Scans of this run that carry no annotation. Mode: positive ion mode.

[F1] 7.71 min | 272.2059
strong (>30%): 159.071 270.191 272.203
medium (5-30%): 132.085 160.076 172.078 173.083 184.077 185.083 200.109 270.313
weak (<5%): 150.027 156.075 186.079 203.250

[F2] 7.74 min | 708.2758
strong (>30%): 667.242 668.242 669.235
medium (5-30%): 299.027 301.029 317.039 333.060 383.090 415.109 433.117 435.118 651.210 652.216 653.210 670.236 671.215
weak (<5%): 595.144 635.188 667.738 685.249

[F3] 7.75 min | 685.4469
strong (>30%): 685.439
medium (5-30%): 223.068 226.951 239.114 244.975 286.198 311.292 352.118 497.273 581.371 617.530 631.421 682.753 683.420

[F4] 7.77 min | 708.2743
strong (>30%): 667.235 668.239 669.229
medium (5-30%): 226.953 279.120 299.030 333.068 334.076 383.076 385.080 417.117 433.127 463.064 651.203 652.208 653.215 663.446 670.232 685.242 687.227
weak (<5%): 300.030 551.327

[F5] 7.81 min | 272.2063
strong (>30%): 159.067 172.077 184.081 270.190
medium (5-30%): 160.072 168.084 170.065 173.081 175.072 179.068 185.078 186.089 188.110 198.102 223.844

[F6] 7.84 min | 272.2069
strong (>30%): 159.070 175.066 184.078 185.083 270.187
medium (5-30%): 158.064 160.066 161.076 168.084 169.085 172.077 173.082 186.087 188.075 198.084 200.054 226.120

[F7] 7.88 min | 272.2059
strong (>30%): 159.070 270.186 272.203
medium (5-30%): 160.058 167.061 172.078 174.088 177.044 184.077 185.085 186.084 187.090 188.067
weak (<5%): 168.082

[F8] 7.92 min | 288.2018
strong (>30%): 286.182 288.198
medium (5-30%): 146.065 147.070 175.066 176.080 184.076 186.058 188.067 198.091
weak (<5%): 144.044 159.075 160.080 162.057 172.075 187.063 189.074 199.100 209.219 214.134 244.288 270.215

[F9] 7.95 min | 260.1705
strong (>30%): 175.063 188.074
medium (5-30%): 144.046 146.061 147.067 148.081 158.072 159.075 162.056 176.068 177.060 186.059 187.063 190.083 200.108 202.088 215.123 232.146 258.149

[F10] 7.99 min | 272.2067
strong (>30%): 159.070 184.077 185.080 270.185
medium (5-30%): 161.076 168.084 172.077 173.084 186.092 187.092 187.840 198.091

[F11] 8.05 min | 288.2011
strong (>30%): 286.182 288.197
medium (5-30%): 146.061 147.070 159.071 172.084 175.062 176.075 186.057 214.088
weak (<5%): 155.074 158.054 183.075 185.081 187.055 189.057 198.094 202.092 204.106 238.032 242.171 268.170

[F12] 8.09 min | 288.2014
strong (>30%): 175.064 186.060 286.183 288.197
medium (5-30%): 146.052 147.075 159.075 171.107 172.076 174.055 176.062 177.070 183.071 187.051 188.072 189.084 198.089 200.077 201.085 270.187
weak (<5%): 226.127 256.106

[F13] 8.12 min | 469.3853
strong (>30%): 172.118 469.390
medium (5-30%): 116.051 173.122 216.145 233.111 252.051 263.172 286.032 287.181 288.187 329.249 368.368

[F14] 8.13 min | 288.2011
strong (>30%): 175.067 288.202
medium (5-30%): 132.049 146.056 158.057 159.070 162.082 176.076 186.059 187.047 188.078 189.084 198.089 202.088 216.117 230.026 271.185 286.180
weak (<5%): 147.072 160.075 212.134 242.151

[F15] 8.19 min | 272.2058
strong (>30%): 159.070 184.075 270.185 272.203
medium (5-30%): 156.083 158.062 158.152 168.089 172.076 177.043 185.085 186.053 187.092 189.082 198.096 243.848
weak (<5%): 160.074 173.088 204.059

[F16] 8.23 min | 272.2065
strong (>30%): 159.066 172.076 184.075 270.186
medium (5-30%): 118.067 146.055 154.066 158.063 160.073 168.075 173.087 175.063 185.081 189.073 270.322

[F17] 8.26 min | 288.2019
strong (>30%): 175.066 186.056 188.069 286.182
medium (5-30%): 130.070 133.053 144.036 146.051 147.069 159.074 172.079 174.053 176.060 177.051 184.075 187.047 189.077 192.065 196.084 201.092 204.113 257.104

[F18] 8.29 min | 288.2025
strong (>30%): 175.063 186.057 188.074 286.186
medium (5-30%): 148.104 158.064 159.075 160.066 162.056 163.056 174.062 177.069 185.072 187.063 198.093 199.099 200.067 201.079 202.088 226.116 261.112 285.217

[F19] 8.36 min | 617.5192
strong (>30%): 617.519
medium (5-30%): 226.959 265.972 338.216 578.365 596.472 599.372 615.491

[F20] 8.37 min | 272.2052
strong (>30%): 184.078 185.088 270.189 272.207
medium (5-30%): 145.051 158.060 159.074 160.075 172.083 175.065 183.066 183.792 186.093 200.931 210.096 214.126 270.325
weak (<5%): 158.202 198.089

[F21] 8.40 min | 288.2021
strong (>30%): 175.063 186.057 286.182
medium (5-30%): 132.048 133.054 146.061 147.068 159.072 162.052 164.206 172.074 174.062 176.099 184.073 185.081 188.076 189.074 198.084 200.113 201.078 214.078 270.176

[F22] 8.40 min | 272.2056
strong (>30%): 159.070 184.080 185.085 270.189
medium (5-30%): 134.063 143.049 146.055 158.064 160.072 172.076 173.086 183.074 186.089 188.076 198.129 223.850 237.126 260.005

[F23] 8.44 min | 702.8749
strong (>30%): 226.953
medium (5-30%): 90.978 158.966 227.955 362.933 430.903
weak (<5%): 294.948

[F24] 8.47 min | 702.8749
strong (>30%): 226.953
medium (5-30%): 158.968 362.928
weak (<5%): 90.976 228.962

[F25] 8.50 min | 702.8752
strong (>30%): 226.953
medium (5-30%): 158.965 227.951 228.962 294.949 312.193 362.930 399.168 430.920 432.930 473.095 489.259 568.881

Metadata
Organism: Pseudomonas aeruginosa
Acquired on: microTOF LC
Study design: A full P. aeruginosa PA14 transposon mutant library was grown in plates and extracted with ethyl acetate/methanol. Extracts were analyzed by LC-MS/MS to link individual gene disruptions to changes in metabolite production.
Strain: PA14
Genotype: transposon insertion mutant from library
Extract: ethyl acetate/methanol
Title: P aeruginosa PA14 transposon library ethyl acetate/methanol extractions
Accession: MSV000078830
